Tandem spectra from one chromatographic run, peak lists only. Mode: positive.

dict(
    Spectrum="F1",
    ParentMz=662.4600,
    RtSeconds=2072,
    mz=[133.0848, 254.1363, 309.1905, 333.1902, 341.3382, 353.2097, 377.2107, 385.3583, 421.2370, 525.3159, 613.3345, 653.4335, 657.3600, 662.4662],
    rel=[100, 33, 35, 43, 56, 42, 47, 82, 58, 48, 42, 44, 35, 91]
)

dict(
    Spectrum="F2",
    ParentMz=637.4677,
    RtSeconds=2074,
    mz=[117.0883, 133.0847, 265.1625, 309.1952, 333.1910, 336.2512, 341.3409, 343.3162, 355.7874, 356.2889, 385.3673, 502.8059, 623.4923, 628.9525],
    rel=[25, 53, 37, 30, 25, 26, 100, 53, 29, 27, 44, 34, 31, 35]
)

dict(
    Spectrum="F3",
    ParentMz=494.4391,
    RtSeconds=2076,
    mz=[97.0976, 98.1020, 111.1136, 117.0895, 125.1291, 135.0964, 285.2817, 329.3031, 330.3102, 331.3071, 387.3407, 388.3427, 477.4110, 494.4402],
    rel=[9, 3, 8, 6, 6, 4, 20, 100, 9, 5, 27, 5, 4, 46]
)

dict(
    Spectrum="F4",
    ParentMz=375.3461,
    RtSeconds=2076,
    mz=[97.0989, 110.0615, 297.2386, 315.1776, 340.3387, 360.3481, 371.8350, 373.1522, 373.4008],
    rel=[35, 100, 29, 15, 26, 23, 12, 28, 22]
)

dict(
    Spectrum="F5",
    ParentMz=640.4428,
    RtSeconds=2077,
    mz=[117.0896, 133.0860, 297.3104, 314.2383, 336.2506, 341.3376, 343.3194, 385.3680, 386.3669, 421.2331, 613.3449, 623.5071, 629.4498, 637.4657],
    rel=[44, 100, 41, 43, 62, 89, 59, 88, 56, 55, 50, 73, 58, 46]
)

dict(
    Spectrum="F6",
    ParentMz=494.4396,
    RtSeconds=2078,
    mz=[97.0991, 111.1134, 117.0932, 127.1443, 133.0906, 285.2766, 329.3033, 330.3027, 347.3142, 387.3423, 388.3516, 405.3558, 477.4079, 494.4393],
    rel=[5, 5, 10, 6, 4, 21, 100, 15, 7, 34, 6, 4, 5, 42]
)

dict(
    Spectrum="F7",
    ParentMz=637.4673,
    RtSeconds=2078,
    mz=[133.0847, 254.1381, 265.1607, 283.1735, 309.1954, 341.3401, 353.2120, 377.2161, 385.3616, 386.3738, 628.9556, 629.4481, 631.4238, 637.4722],
    rel=[85, 29, 29, 26, 50, 100, 31, 30, 78, 25, 24, 44, 34, 28]
)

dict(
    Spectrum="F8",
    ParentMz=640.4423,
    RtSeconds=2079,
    mz=[133.0836, 298.1635, 333.1863, 336.7523, 341.3427, 342.3445, 343.3211, 377.2129, 385.3673, 503.3151, 505.2945, 623.5042, 631.4328, 638.5087],
    rel=[100, 36, 39, 39, 83, 34, 32, 46, 64, 33, 36, 43, 48, 32]
)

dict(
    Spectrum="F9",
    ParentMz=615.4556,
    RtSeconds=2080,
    mz=[133.0838, 254.1429, 283.1720, 294.2032, 297.3195, 341.3350, 377.2110, 385.3582, 481.2881, 483.2771, 551.2930, 569.3074, 613.3674, 613.4579],
    rel=[100, 35, 41, 29, 33, 94, 30, 62, 36, 31, 31, 42, 35, 36]
)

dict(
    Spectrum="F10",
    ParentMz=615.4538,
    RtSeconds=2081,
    mz=[117.0874, 133.0838, 265.1702, 276.1551, 283.1709, 309.1950, 333.1896, 341.3447, 353.2200, 377.2078, 385.3592, 472.2995, 591.3554, 613.3342],
    rel=[41, 98, 58, 54, 59, 82, 53, 100, 65, 66, 95, 42, 51, 49]
)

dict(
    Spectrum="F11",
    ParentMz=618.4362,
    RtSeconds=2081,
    mz=[133.0823, 254.1435, 276.1573, 283.1723, 314.2397, 333.1878, 341.3370, 377.2095, 385.3700, 421.2432, 613.3448, 615.4294, 616.4425, 618.4437],
    rel=[55, 37, 45, 32, 29, 53, 80, 55, 51, 30, 48, 100, 60, 43]
)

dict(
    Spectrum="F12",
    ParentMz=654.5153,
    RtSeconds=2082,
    mz=[103.0461, 279.1508, 297.3147, 309.2869, 341.3445, 342.2178, 385.3638, 520.1584, 637.4858, 638.4957, 640.4883, 652.4465, 652.6574, 654.5107],
    rel=[14, 7, 8, 10, 12, 9, 16, 7, 28, 8, 7, 9, 13, 100]
)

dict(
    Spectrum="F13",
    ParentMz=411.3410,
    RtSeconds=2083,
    mz=[94.0627, 116.0448, 117.0554, 130.0738, 131.0633, 267.1013, 302.0345, 325.3656, 370.4214, 371.1681, 409.1590, 409.2874, 409.3734, 411.3386],
    rel=[1, 1, 1, 1, 1, 1, 1, 1, 1, 6, 1, 1, 1, 100]
)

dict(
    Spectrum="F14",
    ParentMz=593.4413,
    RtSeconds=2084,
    mz=[117.0901, 133.0860, 299.2939, 309.1883, 341.3381, 342.3367, 375.1918, 377.2092, 385.3631, 397.2428, 421.2298, 569.3125, 579.4822, 591.3705],
    rel=[62, 91, 70, 57, 80, 64, 44, 47, 100, 38, 47, 53, 51, 44]
)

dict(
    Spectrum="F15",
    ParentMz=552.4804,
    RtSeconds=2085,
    mz=[285.2832, 296.3201, 298.3423, 343.3194, 344.3260, 535.4642, 550.6233],
    rel=[6, 5, 10, 16, 3, 4, 100]
)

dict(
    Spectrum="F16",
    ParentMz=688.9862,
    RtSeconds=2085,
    mz=[101.0568, 102.0619, 265.1796, 273.1988, 276.1399, 324.2142, 324.7251, 333.2328, 389.2291, 429.2698, 449.3119, 505.3393, 685.5739, 686.5578],
    rel=[100, 9, 7, 6, 5, 7, 6, 6, 7, 7, 7, 6, 5, 10]
)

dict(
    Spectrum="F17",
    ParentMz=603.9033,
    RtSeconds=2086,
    mz=[117.0854, 130.1738, 262.1228, 313.2431, 341.3369, 353.2245, 385.3624, 397.2416, 427.4071, 469.2637, 561.3722, 585.2714, 601.4562, 603.9044],
    rel=[5, 4, 14, 5, 7, 7, 8, 4, 4, 4, 5, 5, 100, 8]
)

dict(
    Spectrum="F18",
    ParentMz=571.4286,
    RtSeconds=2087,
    mz=[133.0846, 265.1858, 309.1924, 341.3278, 377.2029, 391.1721, 421.2348, 441.1339, 443.3340, 455.3349, 463.2447, 477.3801, 547.3395, 564.3572],
    rel=[100, 23, 37, 66, 33, 30, 40, 25, 31, 22, 26, 31, 29, 42]
)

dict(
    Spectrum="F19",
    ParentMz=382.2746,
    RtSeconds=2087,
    mz=[99.0201, 126.0354, 127.0337, 218.0119, 275.2805, 294.9774, 339.1541, 340.1536, 380.2034, 382.2739],
    rel=[3, 16, 2, 1, 1, 1, 1, 1, 1, 100]
)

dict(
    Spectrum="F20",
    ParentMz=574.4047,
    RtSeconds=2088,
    mz=[117.0885, 133.0847, 283.1680, 309.1985, 341.3450, 377.2239, 421.2347, 525.2842, 526.2865, 547.3715, 557.4006, 564.3510, 569.3137, 572.3929],
    rel=[28, 43, 27, 38, 41, 65, 39, 40, 27, 29, 29, 30, 100, 30]
)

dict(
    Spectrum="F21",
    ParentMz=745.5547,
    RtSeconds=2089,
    mz=[117.0895, 271.2190, 273.1816, 291.2112, 329.2983, 331.2325, 389.2426, 407.2928, 727.5388, 737.5385, 739.5219, 742.5998, 743.5956, 745.5654],
    rel=[74, 19, 30, 37, 26, 20, 23, 28, 41, 18, 28, 46, 100, 47]
)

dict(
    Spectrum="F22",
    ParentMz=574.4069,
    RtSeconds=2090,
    mz=[133.0890, 297.3074, 333.1803, 341.3350, 377.2076, 378.2230, 386.3692, 397.2401, 419.2261, 421.2373, 439.2462, 487.3198, 525.2839, 569.3207],
    rel=[79, 46, 100, 42, 79, 54, 38, 58, 40, 45, 49, 37, 71, 97]
)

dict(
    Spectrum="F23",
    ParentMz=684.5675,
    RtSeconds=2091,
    mz=[101.0559, 102.0604, 275.1851, 285.2773, 323.2083, 329.3001, 333.2171, 341.3432, 373.3344, 479.3846, 519.4421, 667.5460, 682.6743, 684.5588],
    rel=[19, 2, 2, 7, 2, 5, 2, 2, 2, 2, 1, 2, 1, 100]
)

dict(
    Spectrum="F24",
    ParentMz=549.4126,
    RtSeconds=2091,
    mz=[285.2825, 286.2082, 298.3421, 299.3430, 327.2069, 341.3223, 343.3161, 385.3735, 397.2318, 419.2261, 503.2994, 525.2816, 535.4598, 547.3401],
    rel=[46, 17, 68, 35, 21, 23, 100, 17, 19, 25, 17, 18, 20, 23]
)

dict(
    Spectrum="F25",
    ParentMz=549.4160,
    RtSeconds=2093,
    mz=[111.1144, 133.0870, 285.2728, 298.3425, 299.2944, 309.1963, 341.3292, 343.3142, 377.2089, 385.3799, 485.3344, 503.3008, 525.2799, 535.4581],
    rel=[15, 35, 20, 100, 15, 13, 28, 46, 18, 15, 17, 27, 24, 18]
)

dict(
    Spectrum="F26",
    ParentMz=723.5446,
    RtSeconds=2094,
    mz=[117.0920, 291.2093, 299.7175, 331.2188, 341.3428, 342.3376, 349.2573, 407.2993, 445.2805, 448.2916, 554.3702, 571.9167, 707.6182, 721.5064],
    rel=[96, 67, 43, 43, 100, 31, 34, 32, 21, 21, 31, 23, 38, 91]
)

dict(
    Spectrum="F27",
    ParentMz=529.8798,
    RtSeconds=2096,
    mz=[133.1165, 283.1689, 327.1992, 375.1946, 377.2088, 378.2062, 384.2462, 397.2420, 415.2542, 421.2409, 481.2696, 503.3333, 525.2833, 526.2726],
    rel=[39, 81, 64, 35, 91, 53, 39, 59, 49, 41, 87, 34, 100, 35]
)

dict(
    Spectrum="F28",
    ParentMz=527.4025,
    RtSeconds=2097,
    mz=[95.0821, 117.0839, 130.1658, 133.0864, 297.3122, 327.1950, 333.1768, 341.3387, 362.2052, 383.3176, 384.2477, 481.2634, 503.3009, 525.2865],
    rel=[49, 56, 51, 100, 75, 93, 51, 88, 51, 52, 46, 66, 67, 98]
)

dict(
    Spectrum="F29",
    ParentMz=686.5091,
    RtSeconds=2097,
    mz=[101.0563, 102.0589, 117.0869, 265.1676, 275.1813, 285.2727, 291.2188, 329.2987, 333.2216, 371.2349, 391.2581, 667.5196, 668.5398, 684.5557],
    rel=[92, 9, 5, 5, 4, 7, 6, 10, 11, 4, 5, 4, 4, 100]
)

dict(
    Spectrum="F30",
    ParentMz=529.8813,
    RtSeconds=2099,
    mz=[111.1120, 133.0840, 283.1808, 333.1762, 341.3385, 377.2060, 397.2468, 421.2335, 422.2439, 442.2770, 465.2710, 479.2432, 481.2662, 525.2816],
    rel=[22, 61, 25, 44, 19, 37, 21, 29, 17, 19, 24, 19, 49, 100]
)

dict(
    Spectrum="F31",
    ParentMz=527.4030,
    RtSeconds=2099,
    mz=[97.0942, 117.0811, 265.1656, 283.1709, 327.2074, 341.3428, 377.2104, 421.2465, 459.2960, 481.2537, 485.3481, 503.3128, 525.2932, 525.4487],
    rel=[47, 32, 51, 69, 67, 69, 54, 45, 48, 59, 39, 40, 100, 41]
)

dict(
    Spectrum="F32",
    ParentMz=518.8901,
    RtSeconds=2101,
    mz=[98.0930, 102.1309, 265.2119, 270.0740, 280.2082, 288.0795, 313.1186, 322.2293, 327.2361, 384.7280, 491.2607, 499.3936, 516.3412, 517.3800],
    rel=[23, 25, 20, 29, 22, 41, 22, 20, 19, 23, 21, 33, 33, 100]
)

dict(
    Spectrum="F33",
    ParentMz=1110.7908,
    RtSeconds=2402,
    mz=[158.9664, 294.9389, 430.9119, 431.9133, 566.8879, 702.8610, 703.8721, 838.8403, 839.8454, 974.8140],
    rel=[11, 3, 100, 7, 31, 26, 4, 50, 9, 6]
)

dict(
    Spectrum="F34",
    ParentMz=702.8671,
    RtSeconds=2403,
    mz=[158.9631, 294.9369, 430.9140, 431.9128, 471.9333],
    rel=[8, 11, 100, 10, 3]
)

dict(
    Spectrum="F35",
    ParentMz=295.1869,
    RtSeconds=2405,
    mz=[97.0572, 116.9662, 117.9665, 119.9568, 125.0823, 133.9734, 158.9325, 170.1092, 185.8052, 293.1834, 295.1851],
    rel=[3, 3, 1, 4, 1, 3, 1, 2, 2, 3, 100]
)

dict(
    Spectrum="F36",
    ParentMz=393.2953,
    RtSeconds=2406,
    mz=[152.0578, 279.1865, 281.2020, 296.1212, 301.1357, 331.1668, 345.0014, 346.2092, 356.2705, 379.2703, 391.1553, 391.2706, 391.4731, 393.2915],
    rel=[9, 10, 8, 7, 7, 14, 4, 2, 12, 11, 11, 8, 4, 100]
)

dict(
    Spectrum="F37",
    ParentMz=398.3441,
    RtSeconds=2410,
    mz=[74.1074, 91.0457, 98.0921, 105.0627, 120.0399, 146.0161, 261.1486, 301.1512, 302.6841, 340.2758, 375.9030, 396.1376, 396.4288, 398.3470],
    rel=[16, 10, 20, 18, 20, 22, 18, 14, 10, 19, 18, 27, 25, 100]
)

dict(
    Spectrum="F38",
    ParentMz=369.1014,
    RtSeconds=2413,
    mz=[95.0835, 101.0630, 129.0765, 131.0881, 176.1854, 275.0669, 295.3376, 297.2403, 311.2059, 329.1694, 346.0871, 360.8853, 366.8702, 367.2950],
    rel=[29, 24, 9, 23, 9, 16, 37, 11, 14, 100, 29, 16, 9, 13]
)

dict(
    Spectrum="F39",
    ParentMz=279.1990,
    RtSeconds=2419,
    mz=[91.0446, 94.0376, 111.0448, 121.0218, 122.0449, 134.0218, 149.0177, 150.1537, 215.7724, 276.7440, 277.1799],
    rel=[12, 11, 13, 80, 18, 18, 100, 5, 6, 5, 35]
)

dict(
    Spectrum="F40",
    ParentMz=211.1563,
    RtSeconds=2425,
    mz=[95.0674, 96.0422, 98.0581, 102.0387, 113.0379, 114.1056, 115.0529, 116.0517, 117.0495, 125.0449, 139.0659, 153.0985, 158.0605, 176.1427],
    rel=[9, 15, 100, 12, 13, 10, 77, 13, 12, 12, 13, 12, 13, 11]
)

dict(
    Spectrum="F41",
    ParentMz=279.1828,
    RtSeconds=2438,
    mz=[92.0582, 92.9666, 94.0441, 107.0746, 111.0819, 121.0309, 123.0407, 130.0600, 149.0191, 260.0907, 276.9918, 277.1764, 277.2955],
    rel=[13, 5, 12, 11, 12, 100, 17, 26, 63, 11, 7, 42, 4]
)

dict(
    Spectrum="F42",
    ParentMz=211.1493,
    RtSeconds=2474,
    mz=[89.0363, 95.0883, 97.0325, 97.9863, 98.0571, 114.0913, 115.0561, 126.0780, 138.1226, 140.0675, 141.0588, 158.0836, 167.1552, 192.0722],
    rel=[13, 13, 13, 10, 100, 10, 85, 13, 12, 10, 13, 12, 13, 13]
)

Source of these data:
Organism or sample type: Streptomyces
Acquired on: micrOTOF-Q II
Material: bacterial culture extract
Method: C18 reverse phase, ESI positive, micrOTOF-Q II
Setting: deep sea
Insecticidal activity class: C
Medium: A1 liquid medium
Extract: ethyl acetate
Project: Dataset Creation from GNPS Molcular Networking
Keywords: Marine, Bacteria
